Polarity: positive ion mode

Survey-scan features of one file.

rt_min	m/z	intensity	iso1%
10.66	179.986	2.5e3	-
10.66	149.955	6.6e3	-
10.66	195.994	3.8e3	-
10.67	215.927	5.0e3	-
10.67	392.815	1.4e4	-
10.67	114.074	1.2e4	-
10.67	61.008	6.7e3	-
10.67	280.887	3.2e3	-
10.67	242.002	2.6e3	-
10.67	204.968	2.6e3	-
10.68	118.065	9.9e3	-
10.68	293.897	2.6e3	-
10.68	240.968	2.6e3	-
10.69	237.907	6.8e3	-
10.69	73.531	3.0e3	-
10.69	365.828	2.7e3	-
10.69	176.971	1.4e4	-
10.69	167.548	3.2e3	-
10.69	298.878	2.7e3	-
10.70	297.875	7.5e3	-
10.70	244.946	5.2e3	-
10.70	304.895	2.8e3	-
10.70	240.965	2.7e3	-
10.70	349.857	2.5e3	-
10.70	239.966	1.5e4	-
10.70	298.040	2.8e3	-
10.71	82.014	5.2e3	-
10.71	372.870	4.1e3	33
10.71	282.903	3.6e3	-
10.71	56.966	3.2e3	-
10.71	241.999	3.1e3	-
10.71	272.933	7.3e3	-
10.71	257.979	5.5e3	-
10.71	215.924	4.6e3	-
10.71	154.004	4.1e3	-
10.72	148.976	7.2e3	-
10.72	315.879	2.8e3	-
10.72	226.955	3.6e3	-
10.72	325.870	3.6e3	-
10.72	168.023	2.9e3	-
10.73	131.972	7.0e3	-
10.73	338.899	2.8e3	-
10.73	332.851	2.5e3	-
10.73	169.042	4.4e3	-
10.74	254.951	2.7e3	-
10.74	338.903	2.5e3	-
10.74	256.948	3.8e3	-
10.75	191.939	4.4e3	-
10.75	215.927	3.8e3	-
10.75	298.038	2.5e3	-
10.76	236.939	6.9e3	-
10.77	176.554	2.7e3	-
10.77	199.976	3.6e3	-
10.78	302.926	4.9e3	-
10.79	261.898	4.5e3	-
10.80	257.975	3.9e3	-
10.81	236.939	6.4e3	-
10.81	243.919	3.1e3	-
10.82	239.969	4.9e3	-
10.82	217.997	2.9e3	-
10.83	218.974	6.3e3	-
10.83	70.013	3.9e3	-
10.83	165.982	4.4e3	-
10.83	320.828	3.4e3	-
10.83	226.955	2.7e3	-
10.83	175.535	2.7e3	-
10.84	285.892	2.7e3	-
10.84	210.936	2.5e3	-
10.85	272.926	4.0e3	-
10.85	321.898	2.9e3	-
10.85	259.895	1.3e4	-
10.86	318.898	6.6e3	-
10.87	252.968	2.7e3	-
10.88	275.888	3.1e3	-
10.88	285.895	2.8e3	-
10.89	334.871	5.2e3	-
10.89	246.864	4.2e3	-
10.89	234.946	4.2e3	-
10.90	231.904	3.3e3	-
10.90	215.927	2.5e3	-
10.91	152.995	4.9e3	-
10.91	236.942	5.2e3	-
10.91	246.861	4.2e3	-
10.91	261.898	4.0e3	-
10.91	166.470	3.0e3	-
10.92	202.013	3.1e3	-
10.93	155.991	5.9e3	-
10.95	247.894	3.5e3	-
10.96	155.989	5.2e3	-
10.96	278.935	3.2e3	-
10.96	336.909	5.5e3	-
10.96	190.966	2.9e3	-
10.98	257.979	4.2e3	-
10.98	145.955	3.2e3	-
10.98	352.880	2.9e3	-
11.00	307.905	4.0e3	-
11.00	198.941	1.3e4	-
11.00	77.039	7.1e3	-
11.00	368.846	6.3e3	-
11.00	220.876	5.9e3	-
11.00	100.112	5.8e3	-
11.00	365.836	2.5e3	-
11.01	323.879	3.4e3	-
11.01	295.880	3.2e3	-
11.02	218.974	5.8e3	-
11.02	236.939	5.7e3	-
11.02	257.979	4.1e3	-
11.02	202.011	3.0e3	-
11.02	254.997	3.8e3	-
11.03	246.864	2.8e3	-
11.04	274.958	2.7e3	-
11.04	236.073	1.4e4	-
11.05	231.904	2.9e3	-
11.05	236.942	4.9e3	-
11.05	290.944	4.2e3	-
11.06	234.946	3.5e3	-
11.08	243.922	2.9e3	-
11.09	217.994	3.4e3	-
11.09	219.896	4.5e3	-
11.09	425.840	2.7e3	-
11.10	305.900	7.2e3	-
11.12	239.966	2.6e3	-
11.12	354.920	4.3e3	-
11.12	355.042	2.8e3	-
11.14	236.939	5.6e3	-
11.14	278.935	3.8e3	-
11.15	155.977	4.2e3	-
11.16	274.958	2.8e3	-
11.17	234.946	2.8e3	-
11.19	257.979	5.6e3	-
11.20	216.083	2.6e3	-
11.21	219.005	5.5e3	-
11.21	276.899	5.1e3	-
11.22	279.907	4.1e3	-
11.23	219.899	3.7e3	-
11.24	255.945	8.2e3	-
11.26	236.939	4.9e3	-
11.27	278.932	3.6e3	-
11.28	155.977	3.8e3	-
11.28	220.166	2.6e3	-
11.30	146.977	2.8e3	-
11.30	216.089	2.5e3	-
11.31	219.005	5.8e3	-
11.32	325.915	4.2e3	-
11.32	216.086	2.6e3	-
11.32	236.942	4.4e3	-
11.34	279.907	4.8e3	-
11.35	236.939	4.6e3	-
11.35	217.997	3.2e3	-
11.37	155.976	3.7e3	-
11.37	218.000	3.2e3	-
11.38	220.169	3.0e3	-
11.38	219.896	3.5e3	-
11.41	216.089	2.6e3	-
11.43	357.082	2.8e3	-
11.43	220.169	2.7e3	-
11.45	255.945	8.2e3	-
11.47	257.979	8.2e3	-
11.47	239.966	2.8e3	-
11.48	357.076	3.1e3	-
11.49	217.994	2.8e3	-
11.50	198.941	1.3e4	-
11.50	77.039	1.2e4	-
11.50	188.920	1.0e4	-
11.50	350.834	7.9e3	-
11.50	100.113	7.6e3	-
11.50	368.847	5.9e3	-
11.50	280.095	5.5e3	-
11.50	365.844	3.8e3	-
11.50	187.928	3.7e3	-
11.50	464.808	2.5e3	-
11.51	357.080	3.3e3	-
11.51	236.939	4.4e3	-
11.51	165.046	3.2e3	-
11.51	220.169	3.1e3	-
11.54	255.944	9.0e3	-
11.56	325.915	3.8e3	-
11.56	276.899	2.6e3	-
11.57	307.905	2.9e3	-
11.57	219.896	3.0e3	-
11.59	216.086	2.7e3	-
11.60	279.907	4.0e3	-
11.60	220.169	2.9e3	-
11.62	274.961	3.7e3	-
11.62	165.046	3.2e3	-
11.66	272.933	3.3e3	-
11.67	255.945	8.7e3	-
11.68	278.935	3.0e3	-
11.68	357.074	3.0e3	-
11.69	216.089	2.9e3	-
11.71	274.961	3.7e3	-
11.72	237.074	3.6e3	-
11.73	220.169	3.0e3	-
11.73	263.928	2.6e3	-
11.74	112.980	2.8e3	-
11.76	239.966	3.3e3	-
11.76	219.896	2.6e3	-
11.77	255.945	8.1e3	-
11.79	216.083	2.7e3	-
11.79	272.936	2.8e3	-
11.79	241.995	2.7e3	-
11.84	255.945	8.3e3	-
11.87	257.979	1.0e4	-
11.87	216.086	2.9e3	-
11.88	272.933	3.2e3	-
11.89	239.969	3.2e3	-
11.92	255.942	8.0e3	-
11.94	231.904	3.7e3	-
11.94	257.975	1.0e4	-
11.95	220.169	3.2e3	16
11.95	241.995	2.5e3	-
11.97	272.936	3.3e3	-
